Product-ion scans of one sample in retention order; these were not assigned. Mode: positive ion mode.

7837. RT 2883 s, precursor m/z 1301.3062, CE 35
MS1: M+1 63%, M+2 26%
    650.938  92
    652.242  17
    895.648  27
    1144.067  23
    1254.839  54
    1284.321  19
    1290.621  100

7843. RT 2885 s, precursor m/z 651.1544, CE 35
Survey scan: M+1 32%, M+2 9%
    271.091  100
    433.190  5
    475.276  3
    519.178  60
    565.299  3

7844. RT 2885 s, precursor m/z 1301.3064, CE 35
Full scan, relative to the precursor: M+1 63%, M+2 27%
    1242.216  100

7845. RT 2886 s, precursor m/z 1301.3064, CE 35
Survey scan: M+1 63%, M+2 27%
    566.527  100
    1025.277  82
    1067.550  46
    1159.532  42
    1283.411  53

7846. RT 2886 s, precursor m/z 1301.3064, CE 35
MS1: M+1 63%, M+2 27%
    1021.675  100
    1027.574  96
    1138.097  54

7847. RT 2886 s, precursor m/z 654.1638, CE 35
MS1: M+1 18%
    271.104  97
    272.101  75
    273.168  64
    274.170  7
    405.208  3
    434.217  2
    435.188  4
    477.316  4
    503.331  2
    519.220  16
    520.170  27
    521.162  100
    522.309  14
    565.175  2
    566.262  2
    567.104  9
    568.223  2
    635.259  3

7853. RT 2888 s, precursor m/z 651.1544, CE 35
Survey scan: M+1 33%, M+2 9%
    271.102  100
    403.256  2
    433.123  4
    475.264  3
    519.271  62
    565.272  4

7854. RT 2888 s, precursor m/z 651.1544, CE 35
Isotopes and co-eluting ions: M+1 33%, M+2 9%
    271.118  100
    272.164  12
    403.248  2
    433.222  4
    475.175  3
    519.184  64
    520.217  14
    565.159  5

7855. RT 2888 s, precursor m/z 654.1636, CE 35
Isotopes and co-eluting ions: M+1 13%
    271.090  98
    272.106  75
    273.136  60
    274.169  5
    404.353  2
    405.315  3
    434.166  3
    435.235  7
    476.273  3
    477.231  3
    503.292  2
    519.236  19
    520.346  29
    521.246  100
    522.350  14
    566.343  2
    567.216  10
    568.292  2

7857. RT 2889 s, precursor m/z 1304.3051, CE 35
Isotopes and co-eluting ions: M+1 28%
    497.375  54
    631.439  18
    901.350  29
    1286.977  100

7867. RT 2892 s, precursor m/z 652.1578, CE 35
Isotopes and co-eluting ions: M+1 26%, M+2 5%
    271.107  100
    272.181  13
    403.273  2
    433.123  4
    475.219  3
    519.182  63
    520.301  14
    565.121  5

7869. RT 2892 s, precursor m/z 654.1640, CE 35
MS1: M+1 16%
    271.064  100
    272.089  80
    273.113  67
    274.197  6
    404.132  3
    433.207  2
    434.280  4
    435.228  5
    475.373  2
    476.266  2
    477.315  5
    503.303  2
    519.200  18
    520.368  37
    521.218  96
    522.268  15
    567.149  11
    635.209  2

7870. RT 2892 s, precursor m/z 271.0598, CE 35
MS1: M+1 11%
    90.955  3
    119.068  11
    120.927  8
    144.945  13
    153.040  100
    163.078  5
    187.016  3
    203.124  25
    211.245  4
    221.158  8
    225.159  29
    229.117  44
    229.884  3
    235.093  16
    239.100  4
    243.082  14
    253.233  37
    271.061  55

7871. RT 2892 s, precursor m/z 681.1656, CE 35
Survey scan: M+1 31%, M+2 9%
    258.015  2
    286.072  9
    301.140  100
    302.189  16
    433.226  3
    463.201  4
    505.228  3
    549.167  55
    550.181  12
    595.179  6

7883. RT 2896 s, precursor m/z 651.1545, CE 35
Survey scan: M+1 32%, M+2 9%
    271.098  100
    272.112  12
    403.186  3
    433.130  5
    475.242  3
    519.181  62
    520.194  13
    565.130  5

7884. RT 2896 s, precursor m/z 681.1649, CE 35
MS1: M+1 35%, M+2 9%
    258.167  2
    286.064  9
    301.127  100
    433.233  2
    463.205  5
    505.269  4
    549.252  49
    595.161  6

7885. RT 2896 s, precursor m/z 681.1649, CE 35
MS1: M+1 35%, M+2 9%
    258.120  3
    286.169  9
    301.132  100
    302.214  12
    463.230  5
    505.171  4
    549.185  53
    550.227  12
    595.127  8

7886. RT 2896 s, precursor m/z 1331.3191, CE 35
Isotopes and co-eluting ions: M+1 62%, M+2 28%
    884.719  24
    968.429  100
    1017.156  88
    1168.290  55
    1207.249  54

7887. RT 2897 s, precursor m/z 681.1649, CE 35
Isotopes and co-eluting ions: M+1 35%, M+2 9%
    258.175  3
    259.170  2
    286.068  12
    287.188  9
    301.170  100
    302.106  99
    303.187  14
    434.209  3
    463.188  4
    464.162  7
    506.242  5
    549.454  27
    550.241  74
    551.271  17
    596.192  11
    597.208  3
    638.043  2
    664.187  3

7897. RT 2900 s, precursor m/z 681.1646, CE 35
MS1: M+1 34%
    258.083  2
    286.178  9
    301.125  100
    463.193  6
    505.199  4
    549.185  50
    595.190  7

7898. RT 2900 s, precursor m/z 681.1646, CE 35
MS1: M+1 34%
    258.128  3
    286.165  9
    301.131  100
    302.162  16
    463.162  5
    505.195  4
    549.180  48
    550.240  13
    595.192  6
    596.266  2

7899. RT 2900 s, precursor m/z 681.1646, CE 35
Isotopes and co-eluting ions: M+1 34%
    258.121  2
    259.135  3
    286.074  9
    287.178  7
    301.116  97
    302.116  100
    303.149  13
    463.150  3
    464.166  7
    465.120  2
    505.335  2
    506.299  6
    549.366  24
    550.212  74
    551.229  14
    595.296  2
    596.216  12
    638.186  3

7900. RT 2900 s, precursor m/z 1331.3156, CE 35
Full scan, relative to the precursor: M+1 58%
    621.828  51
    1199.528  100

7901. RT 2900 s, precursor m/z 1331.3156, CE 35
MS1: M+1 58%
    831.161  49
    1251.819  100

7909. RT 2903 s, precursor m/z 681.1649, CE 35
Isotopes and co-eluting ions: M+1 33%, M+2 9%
    258.113  3
    286.146  10
    287.114  10
    301.128  97
    302.130  100
    303.171  21
    463.315  3
    464.175  7
    465.142  3
    505.218  2
    506.254  5
    549.358  22
    550.218  69
    551.217  26
    596.275  12
    597.186  3
    638.237  3
    664.228  3

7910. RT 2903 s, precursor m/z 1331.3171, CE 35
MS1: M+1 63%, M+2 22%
    915.508  100
    1198.399  49

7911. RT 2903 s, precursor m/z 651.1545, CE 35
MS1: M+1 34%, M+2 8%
    271.097  100
    272.084  98
    273.158  12
    404.213  4
    433.129  3
    434.204  6
    476.228  4
    519.354  33
    520.218  94
    521.174  18
    566.255  8

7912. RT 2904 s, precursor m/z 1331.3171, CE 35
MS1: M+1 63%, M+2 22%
    806.897  42
    1127.818  100
    1155.666  56

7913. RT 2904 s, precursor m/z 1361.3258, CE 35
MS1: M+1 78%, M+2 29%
    1006.635  73
    1082.664  28
    1197.546  100
    1224.572  99
    1301.209  47

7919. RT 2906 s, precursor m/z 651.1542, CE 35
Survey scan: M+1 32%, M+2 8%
    271.089  100
    272.091  99
    273.105  11
    404.281  4
    433.169  2
    434.200  6
    476.202  4
    519.305  29
    520.229  94
    521.208  17
    565.590  3
    566.301  6

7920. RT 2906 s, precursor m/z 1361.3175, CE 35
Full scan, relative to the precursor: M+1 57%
    1076.586  54
    1124.934  100
    1140.892  84
    1177.992  58

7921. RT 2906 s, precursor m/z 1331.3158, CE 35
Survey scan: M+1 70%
    723.618  18
    989.783  35
    1133.962  18
    1169.149  100
    1287.358  45
    1313.601  63
    1314.869  21

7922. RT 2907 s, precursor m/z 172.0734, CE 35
    131.035  100
    144.082  3
    154.081  12

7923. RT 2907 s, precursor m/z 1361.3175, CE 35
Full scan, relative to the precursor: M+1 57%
    732.162  74
    987.586  41
    1186.601  48
    1202.600  43
    1305.888  66
    1330.616  100

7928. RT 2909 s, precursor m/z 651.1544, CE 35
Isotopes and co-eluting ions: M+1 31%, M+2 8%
    271.083  100
    403.335  3
    433.152  5
    475.189  4
    519.211  58
    565.228  5

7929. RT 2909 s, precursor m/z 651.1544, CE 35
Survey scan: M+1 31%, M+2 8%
    271.091  100
    272.088  96
    273.151  13
    403.258  2
    404.299  3
    433.138  3
    434.175  7
    476.313  4
    502.262  2
    519.318  29
    520.237  91
    521.245  16
    565.430  2
    566.219  9
    567.144  2

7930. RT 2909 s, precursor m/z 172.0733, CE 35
    131.018  100
    154.062  12

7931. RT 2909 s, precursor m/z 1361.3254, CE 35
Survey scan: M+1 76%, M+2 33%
    593.471  91
    739.808  26
    899.096  32
    984.422  20
    1099.203  100
    1337.142  51

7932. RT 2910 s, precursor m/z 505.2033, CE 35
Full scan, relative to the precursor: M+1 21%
    144.965  4
    149.059  36
    162.946  25
    191.152  8
    233.152  5
    301.188  5
    302.920  11
    311.084  10
    320.211  18
    320.931  100
    321.830  4
    329.129  5
    338.977  96
    357.139  11
    440.362  4
    485.955  5
    486.668  27
    487.380  11

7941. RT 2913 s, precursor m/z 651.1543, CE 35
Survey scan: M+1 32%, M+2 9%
    271.119  100
    403.272  2
    433.170  5
    475.222  3
    519.271  59
    565.293  4

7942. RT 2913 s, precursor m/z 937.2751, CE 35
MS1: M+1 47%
    337.411  40
    434.226  42
    483.537  29
    596.361  51
    609.086  30
    644.461  30
    774.455  42
    789.365  41
    875.559  38
    877.200  36
    889.683  46
    893.097  44
    900.944  100
    909.920  79
    917.670  40
    918.648  69
    919.586  94
    927.934  36

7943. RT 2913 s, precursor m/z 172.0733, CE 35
    89.085  2
    130.101  3
    130.946  100
    143.914  2
    154.101  11

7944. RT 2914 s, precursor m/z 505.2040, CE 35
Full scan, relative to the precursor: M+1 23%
    144.999  4
    149.042  34
    158.987  4
    162.920  26
    191.046  6
    233.193  7
    301.217  5
    302.870  11
    311.181  6
    320.948  100
    325.298  5
    338.265  11
    338.927  77
    357.002  10
    469.249  5
    486.080  5
    486.914  37
    496.255  5

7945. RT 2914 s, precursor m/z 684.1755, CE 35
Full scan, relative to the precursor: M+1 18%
    258.224  4
    286.143  12
    287.136  7
    288.145  7
    301.155  100
    302.147  82
    303.144  73
    304.169  8
    464.137  4
    465.167  8
    507.259  5
    549.224  14
    550.160  24
    551.187  89
    552.272  15
    596.588  4
    597.209  11
    665.277  4

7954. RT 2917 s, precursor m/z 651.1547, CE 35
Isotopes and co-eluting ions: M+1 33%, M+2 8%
    271.106  100
    433.231  4
    475.132  4
    519.248  63
    565.156  5

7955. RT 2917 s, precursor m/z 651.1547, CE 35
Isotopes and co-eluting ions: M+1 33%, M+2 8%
    271.108  100
    272.173  13
    403.159  3
    433.140  4
    475.159  4
    519.199  67
    520.238  13
    565.202  6

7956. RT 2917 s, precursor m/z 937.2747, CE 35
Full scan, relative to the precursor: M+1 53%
    304.969  45
    543.318  28
    549.360  28
    556.405  42
    575.658  23
    678.399  33
    724.583  43
    745.161  51
    761.465  28
    787.368  26
    806.571  29
    807.687  78
    825.406  44
    876.947  22
    892.660  74
    900.371  28
    919.198  100
    919.799  98

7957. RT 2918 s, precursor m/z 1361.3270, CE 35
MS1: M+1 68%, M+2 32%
    833.230  47
    993.736  31
    1009.439  71
    1196.712  31
    1289.115  100

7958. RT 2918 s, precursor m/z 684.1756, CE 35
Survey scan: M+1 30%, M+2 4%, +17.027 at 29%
    286.153  8
    287.137  6
    288.239  9
    301.099  100
    302.130  87
    303.143  78
    304.209  10
    435.315  3
    463.145  3
    465.172  7
    507.191  5
    533.290  3
    549.155  13
    550.340  30
    551.232  93
    552.207  19
    596.568  5
    597.251  12

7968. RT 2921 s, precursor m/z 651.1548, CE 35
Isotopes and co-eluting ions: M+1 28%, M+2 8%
    271.100  100
    272.207  12
    403.273  3
    433.099  4
    475.218  3
    519.191  60
    520.205  11
    565.079  5

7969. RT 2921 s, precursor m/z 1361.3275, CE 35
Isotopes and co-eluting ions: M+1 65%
    1167.913  24
    1221.051  6
    1256.568  23
    1344.330  48
    1346.669  100

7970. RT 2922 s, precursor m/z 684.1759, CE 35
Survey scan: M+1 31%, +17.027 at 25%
    286.135  10
    287.065  11
    288.144  8
    301.151  100
    302.128  92
    303.172  80
    304.156  11
    464.351  4
    465.213  5
    507.273  7
    549.256  18
    550.342  34
    551.214  95
    552.200  23
    596.389  4
    597.239  13
    598.225  4
    651.296  7

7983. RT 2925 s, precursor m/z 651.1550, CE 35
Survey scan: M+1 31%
    271.113  100
    272.176  11
    433.161  5
    475.161  3
    519.176  63
    520.243  12
    565.143  6

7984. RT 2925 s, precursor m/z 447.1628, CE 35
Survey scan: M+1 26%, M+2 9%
    145.073  5
    153.023  8
    172.987  5
    181.024  63
    189.058  10
    205.020  100
    222.988  7
    231.163  8
    247.147  69
    248.285  5
    249.069  9
    267.096  10
    271.179  12
    289.131  58
    375.097  23
    393.067  60
    410.965  8
    428.933  17

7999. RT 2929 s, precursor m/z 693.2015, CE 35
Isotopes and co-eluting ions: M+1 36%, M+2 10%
    271.051  100
    313.150  2
    433.152  69
    531.305  8

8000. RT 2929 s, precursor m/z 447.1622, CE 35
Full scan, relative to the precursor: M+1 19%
    149.105  5
    153.014  7
    173.091  7
    181.029  63
    188.947  9
    193.056  5
    205.039  100
    223.087  10
    230.897  9
    247.176  67
    249.133  8
    267.056  8
    271.139  13
    289.092  56
    375.066  21
    393.049  66
    410.995  10
    428.917  16

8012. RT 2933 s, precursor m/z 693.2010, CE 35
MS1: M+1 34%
    271.087  100
    433.107  77
    531.298  10

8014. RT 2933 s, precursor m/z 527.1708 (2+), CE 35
    181.091  4
    311.228  11
    388.140  5
    397.217  5
    410.119  9
    415.100  3
    424.225  5
    435.196  4
    444.199  7
    453.160  73
    453.860  6
    462.166  100
    462.786  9
    489.250  23
    518.553  4
    595.387  5
    743.244  9
    753.157  5

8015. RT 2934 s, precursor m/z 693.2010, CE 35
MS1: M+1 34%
    271.089  100
    272.193  7
    433.124  84
    434.118  7
    531.261  10

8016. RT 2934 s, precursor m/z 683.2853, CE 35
    286.066  9
    287.083  10
    301.139  100
    302.158  90
    303.167  22
    434.313  4
    464.137  6
    467.534  6
    493.186  7
    525.258  14
    549.359  24
    550.215  67
    551.241  28
    596.207  10
    633.375  5
    647.400  5
    650.451  11
    651.357  46

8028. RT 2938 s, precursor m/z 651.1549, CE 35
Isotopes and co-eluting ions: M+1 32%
    271.105  100
    403.267  2
    433.118  5
    475.231  3
    519.171  60
    565.264  4

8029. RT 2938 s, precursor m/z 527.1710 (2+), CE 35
    181.030  3
    311.237  11
    388.310  3
    397.166  6
    410.268  11
    424.232  5
    444.304  6
    453.165  72
    453.852  8
    462.193  100
    462.798  9
    489.198  28
    518.179  7
    595.388  3
    725.355  3
    743.338  10
    745.390  3
    753.276  5

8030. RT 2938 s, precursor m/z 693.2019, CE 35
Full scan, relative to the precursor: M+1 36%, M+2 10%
    271.084  100
    433.181  67
    531.289  11

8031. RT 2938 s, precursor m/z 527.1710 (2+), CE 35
    181.039  5
    311.117  7
    397.210  3
    410.127  6
    424.240  3
    444.530  4
    453.208  54
    453.847  16
    462.219  100
    462.875  16
    489.182  16
    489.842  7
    518.258  10
    595.314  4
    743.318  9
    744.329  3
    745.327  3
    753.317  3

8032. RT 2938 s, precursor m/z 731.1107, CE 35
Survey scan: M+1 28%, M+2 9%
    296.261  33
    364.096  34
    433.217  72
    461.371  66
    466.546  33
    493.209  43
    562.398  34
    579.360  37
    584.377  49
    599.248  70
    619.409  34
    628.525  31
    637.259  86
    665.089  54
    671.384  31
    687.467  31
    698.483  69
    712.443  100

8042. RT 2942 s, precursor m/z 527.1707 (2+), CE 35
    181.011  3
    311.183  13
    388.203  3
    397.031  5
    410.126  8
    415.221  2
    424.343  4
    444.388  7
    453.156  68
    453.813  5
    462.190  100
    489.201  23
    518.195  9
    595.372  5
    725.362  3
    743.333  8
    753.245  4
    775.421  3

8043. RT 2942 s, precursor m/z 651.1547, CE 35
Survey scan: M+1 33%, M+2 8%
    271.086  100
    403.276  3
    433.280  4
    475.315  3
    519.158  62
    565.201  5

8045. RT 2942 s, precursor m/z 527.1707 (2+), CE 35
    181.044  3
    311.129  9
    397.103  4
    401.483  4
    410.393  7
    424.430  3
    444.158  6
    444.825  3
    453.423  75
    461.768  13
    462.384  100
    489.218  22
    489.953  7
    518.147  8
    595.383  4
    743.350  8
    744.240  4
    753.337  3

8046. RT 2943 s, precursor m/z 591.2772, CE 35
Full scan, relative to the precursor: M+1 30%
    217.083  20
    234.919  50
    277.190  5
    320.282  6
    320.949  30
    338.925  64
    375.176  5
    392.992  10
    395.759  4
    396.765  16
    410.990  16
    443.170  8
    461.264  3
    554.846  6
    555.501  4
    572.009  5
    572.765  100
    574.042  5

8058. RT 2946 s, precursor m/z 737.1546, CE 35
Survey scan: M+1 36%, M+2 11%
    271.107  100
    433.077  5
    475.284  3
    489.294  6
    519.176  59
    651.187  13
    719.281  4

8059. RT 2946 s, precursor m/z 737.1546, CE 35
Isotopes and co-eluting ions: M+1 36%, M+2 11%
    271.107  100
    272.178  9
    433.168  4
    475.214  3
    489.194  6
    519.200  63
    520.189  7
    651.202  13
    652.223  2
    693.197  3
    719.192  4

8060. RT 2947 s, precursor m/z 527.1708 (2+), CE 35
    181.010  4
    311.192  10
    397.231  5
    410.175  7
    424.145  5
    443.802  4
    444.605  6
    453.183  66
    453.845  23
    462.251  100
    462.868  21
    463.544  3
    489.208  22
    489.860  7
    518.185  10
    595.205  6
    743.309  10
    744.366  4

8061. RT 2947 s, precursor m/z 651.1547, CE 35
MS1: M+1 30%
    271.095  100
    403.222  3
    433.220  5
    475.256  3
    519.182  60
    565.153  5

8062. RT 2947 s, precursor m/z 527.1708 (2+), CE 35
    181.018  4
    311.099  11
    397.391  4
    410.391  7
    444.457  6
    453.403  75
    454.328  9
    462.405  100
    463.299  9
    489.440  24
    490.327  4
    518.410  10
    595.379  4
    613.283  2
    743.291  9
    744.326  4
    745.356  3
    753.319  2

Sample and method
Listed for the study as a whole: Petroselinum crispum, blank sample
Acquired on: LTQ-FT (Thermo Fisher Scientific)
This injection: tissue: root; treatment: cultivation shelf grown, 15N labeled; organism: Petroselinum crispum; cultivar: Paramount
Project: LC-MS analysis of parsley
Repository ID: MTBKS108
